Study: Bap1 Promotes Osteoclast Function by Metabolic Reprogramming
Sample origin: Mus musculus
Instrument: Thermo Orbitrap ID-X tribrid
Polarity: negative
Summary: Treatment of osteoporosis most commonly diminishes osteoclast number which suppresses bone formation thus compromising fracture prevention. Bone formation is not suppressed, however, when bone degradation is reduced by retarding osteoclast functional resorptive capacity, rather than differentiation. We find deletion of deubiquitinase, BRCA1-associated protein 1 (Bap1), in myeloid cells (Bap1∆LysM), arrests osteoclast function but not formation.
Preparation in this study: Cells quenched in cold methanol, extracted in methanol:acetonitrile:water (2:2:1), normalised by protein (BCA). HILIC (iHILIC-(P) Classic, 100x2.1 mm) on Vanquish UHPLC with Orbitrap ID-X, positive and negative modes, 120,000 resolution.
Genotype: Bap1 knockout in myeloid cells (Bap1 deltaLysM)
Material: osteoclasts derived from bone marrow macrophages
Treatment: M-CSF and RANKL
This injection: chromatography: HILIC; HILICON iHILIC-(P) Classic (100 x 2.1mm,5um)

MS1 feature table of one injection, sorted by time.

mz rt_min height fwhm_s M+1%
98.025 2.42 2.1e4 67 -
137.987 2.42 9.2e3 56 -
255.089 2.42 4.5e3 18 -
135.971 2.42 4.4e3 92 -
279.060 2.42 2.4e3 36 -
256.059 2.42 1.9e3 13 -
72.993 2.42 1.6e3 25 -
301.218 2.42 1.6e3 27 -
115.004 2.42 1.5e3 34 -
99.020 2.45 1.9e4 43 -
293.176 2.45 1.4e4 34 -
585.346 2.45 6.1e3 7 -
395.130 2.45 4.5e3 20 20
227.970 2.45 3.1e3 45 -
90.002 2.45 2.4e3 43 -
339.122 2.45 2.1e3 36 -
386.206 2.45 1.8e3 14 -
155.947 2.45 1.7e3 23 -
116.960 2.45 1.7e3 43 -
271.120 2.45 1.4e3 13 -
317.161 2.45 1.3e3 23 -
225.972 2.48 3.3e3 43 -
336.328 2.48 2.4e3 32 -
209.960 2.48 1.9e3 43 -
155.035 2.48 1.5e3 27 -
155.002 2.51 3.9e4 23 -
130.931 2.51 2.3e4 20 -
266.090 2.51 1.5e4 11 -
140.919 2.51 1.5e4 27 -
107.036 2.51 1.2e4 14 -
309.095 2.51 1.0e4 16 -
135.044 2.51 9.0e3 13 -
395.134 2.51 6.9e3 14 13
154.006 2.51 6.8e3 14 -
114.020 2.51 6.6e3 23 -
326.111 2.51 5.8e3 11 -
178.844 2.51 5.2e3 23 -
180.842 2.51 5.0e3 22 -
169.850 2.51 4.8e3 23 -
134.051 2.51 4.8e3 9 -
